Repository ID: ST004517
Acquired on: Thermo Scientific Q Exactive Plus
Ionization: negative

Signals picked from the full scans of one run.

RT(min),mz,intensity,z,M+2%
11.39,585.2319,5.1e5,1,7
11.39,602.2608,4.4e5,1,7
11.39,391.1258,2.9e5,1,-
11.39,357.2286,2.1e5,1,-
11.39,807.4409,2.1e5,1,-
11.39,1035.5364,2.1e5,1,-
11.39,553.2216,1.7e5,1,42
11.39,602.2233,1.5e5,1,-
11.39,399.1482,1.4e5,1,-
11.39,617.1692,8.8e4,1,-
11.39,624.2425,7.7e4,-,-
11.40,359.2078,8.2e5,1,-
11.40,607.3143,2.0e5,1,-
11.40,572.3265,1.8e5,1,-
11.41,481.3173,4.2e5,1,-
11.42,116.9286,6.4e5,-,-
11.42,469.2810,5.6e5,1,-
11.42,513.3436,5.0e5,1,-
11.42,423.2755,3.0e5,1,-
11.42,527.3231,1.8e5,1,-
11.42,605.2986,9.5e4,1,-
11.42,413.2182,7.7e4,-,-
11.43,551.3052,6.6e5,1,4
11.43,530.1307,5.7e5,1,7
11.43,481.0912,4.1e5,1,30
11.43,513.2893,2.5e5,1,-
11.43,174.9563,9.2e4,-,-
11.43,590.0362,9.1e4,-,-
11.43,503.3387,7.8e4,-,-
11.43,515.2686,1.6e5,1,-
11.43,389.1245,1.4e5,1,-
11.43,343.1189,1.0e5,1,-
11.45,497.3489,8.4e5,1,6
11.45,609.3295,6.6e5,1,-
11.45,487.2012,4.9e5,1,-
11.45,239.0928,4.6e5,1,-
11.45,503.3017,2.5e5,1,-
11.46,484.2459,2.2e5,1,-
11.46,257.0823,1.6e5,1,-
11.46,323.1846,1.4e5,1,-
11.46,803.4951,1.1e5,1,-
11.47,251.1268,2.9e5,1,-
11.47,287.1504,1.1e5,1,-
11.47,401.2185,1.0e5,1,-
11.47,541.2970,9.3e4,1,-
11.47,487.3070,9.2e4,1,-
11.47,610.3598,2.0e5,1,-
11.51,483.2064,2.2e5,1,-
11.51,527.3231,1.4e5,-,-
11.51,569.3344,9.6e4,-,-
11.51,343.2130,8.9e4,1,-
11.52,397.1693,1.1e5,-,-
11.52,552.1365,1.0e5,-,-
11.52,611.3451,9.0e4,1,-
11.52,331.2494,7.9e4,-,-
11.53,146.9660,7.8e5,-,-
11.53,489.1406,4.6e5,1,-
11.53,473.3274,4.4e5,1,-
11.53,423.2870,2.2e5,1,-
11.53,469.2269,2.1e5,1,-
11.53,572.3260,1.6e5,-,-
11.53,395.2442,1.3e5,1,-
11.53,440.2762,1.1e5,-,-
11.53,309.1711,9.1e4,-,-
11.54,453.2862,7.5e5,1,-
11.54,89.0245,5.4e5,-,-
11.54,522.2347,4.1e5,1,-
11.54,527.2265,3.5e5,1,-
11.54,544.2554,3.0e5,1,-
11.54,497.3125,2.2e5,1,-
11.54,301.1560,2.0e5,-,-
11.54,643.3351,9.6e4,1,-
11.54,325.2023,8.6e4,-,-
11.56,448.3072,3.8e5,1,-
11.56,357.1745,2.0e5,1,-
11.56,503.3383,1.7e5,1,-
11.56,549.3441,1.1e5,1,-
11.56,487.3066,9.2e4,1,-
11.58,451.2705,4.0e5,1,-
11.58,459.0938,3.2e5,1,-
11.58,405.2648,2.9e5,1,-
11.59,533.1670,3.4e5,1,-
11.59,503.1200,2.0e5,1,-
11.60,287.2231,3.5e5,1,-
11.60,495.3332,1.9e5,1,-
11.60,351.2180,1.2e5,1,-
11.60,369.2285,1.1e5,-,-
11.61,473.3274,5.8e5,1,-
11.61,625.3066,2.5e5,1,-
11.61,341.1972,1.7e5,1,-
11.61,229.1447,7.1e5,1,-
11.61,465.3224,4.0e5,1,-
11.61,301.1561,1.6e5,1,-
11.61,523.3280,1.1e5,1,-
11.61,549.1254,9.9e4,-,-
11.61,593.1515,8.7e4,-,-
11.61,499.1980,7.9e4,-,-
11.63,343.0462,8.0e4,-,-
11.64,577.1929,2.7e5,1,-
11.65,487.2010,7.3e5,1,-
11.65,407.2805,3.3e5,1,-
11.65,331.2492,1.8e5,1,-
11.65,124.0016,1.5e5,-,-
11.65,357.0982,7.3e4,-,-
11.66,344.1538,3.0e5,1,-
11.66,547.1458,1.8e5,1,-
11.66,191.0076,7.5e4,-,-
11.67,359.1901,6.2e5,1,-
11.67,621.2187,2.8e5,1,-
11.67,415.2341,1.4e5,1,-
11.67,637.1775,9.8e4,1,-
11.68,515.2287,7.3e5,1,-
11.68,503.2293,5.2e5,1,-
11.68,457.2234,3.2e5,1,-
11.68,349.2023,1.0e5,-,-
11.69,527.2264,8.5e5,1,6
11.69,919.5383,7.9e5,1,16
11.69,253.1448,4.6e5,1,-
11.69,505.2451,3.4e5,1,-
11.69,559.1635,3.0e5,1,-
11.69,495.2157,2.8e5,1,25
11.69,419.2078,1.6e5,1,-
11.69,597.2739,1.4e5,1,-
11.69,371.2442,1.2e5,1,-
11.69,605.1690,9.9e4,-,-
11.69,573.2330,9.2e4,-,-
11.69,518.2219,8.8e4,-,-
11.69,469.2270,7.9e4,-,-
11.70,544.2174,3.0e5,1,-
11.70,665.2451,2.7e5,1,-
11.70,591.1720,2.0e5,1,-
11.70,566.2373,1.6e5,1,-
11.70,421.1327,1.3e5,-,-
11.70,471.2056,8.9e4,1,-
11.70,609.3294,8.8e4,1,-
11.70,595.2132,8.2e4,-,-
11.71,439.2704,4.1e5,1,-
11.71,498.2899,3.6e5,1,-
11.71,485.2215,1.7e5,1,-
11.71,681.2039,1.2e5,1,-
11.71,301.1658,1.0e5,-,-
11.72,299.1865,6.3e5,1,-
11.72,709.2715,2.1e5,1,-
11.72,243.0664,1.2e5,-,-
11.72,377.2005,8.3e4,1,-
11.73,497.3126,8.8e4,-,-
11.74,214.8802,2.4e5,-,-
11.74,635.1982,1.6e5,1,-
11.74,753.3196,1.5e5,1,-
11.74,655.1822,1.4e5,1,-
11.74,479.3017,1.0e5,-,-
11.74,489.3225,8.3e4,-,-
11.74,455.2078,2.3e5,1,-
11.74,725.2301,9.5e4,1,-
11.76,463.3068,7.9e5,1,-
11.76,799.3265,7.4e5,1,13
11.76,525.2532,1.6e5,1,-
11.76,797.3475,1.2e5,-,-
11.76,221.0822,1.2e5,-,-
11.76,216.8771,7.8e4,-,-
11.77,843.3785,7.1e5,1,15
11.77,289.0708,4.4e5,-,-
11.77,285.1136,4.0e5,1,-
11.77,679.2245,1.3e5,1,-
11.77,565.3386,1.2e5,1,-
11.77,311.1868,1.1e5,-,-
11.77,841.3995,1.0e5,-,-
11.77,411.2392,9.9e4,-,-
11.77,769.2784,8.1e4,-,-
11.79,405.2649,6.8e5,1,-
11.79,451.2705,5.9e5,1,-
11.79,887.4073,5.4e5,1,15
11.79,343.2129,2.0e5,1,-
11.79,469.3175,1.9e5,1,-
11.79,313.1086,1.5e5,-,-
11.79,207.9188,1.2e5,-,-
11.79,723.2510,1.1e5,1,-
11.79,217.1448,9.9e4,-,-
11.79,885.4285,8.3e4,-,-
11.80,146.9388,6.1e5,-,-
11.80,427.2164,2.2e5,1,-
11.80,102.9488,1.2e5,-,-
11.80,931.4359,4.2e5,1,17
11.80,767.2995,1.0e5,1,-
11.82,975.4461,3.5e5,1,18
11.82,583.2949,1.2e5,1,-
11.82,556.3318,1.1e5,1,-
11.82,1019.4740,3.2e5,1,18
11.82,501.3227,1.7e5,1,-
11.82,811.3271,7.7e4,1,-
11.83,1063.5020,2.6e5,1,21
11.83,241.1448,1.4e5,-,-
11.83,285.2075,9.8e4,-,-
11.83,381.1722,8.6e4,-,-
11.85,187.8612,5.1e5,-,-
11.85,483.3332,4.1e5,1,-
11.85,1107.5091,2.1e5,1,19
11.85,487.3433,6.0e5,1,-
11.85,315.0642,4.7e5,1,-
11.85,473.2219,2.6e5,1,-
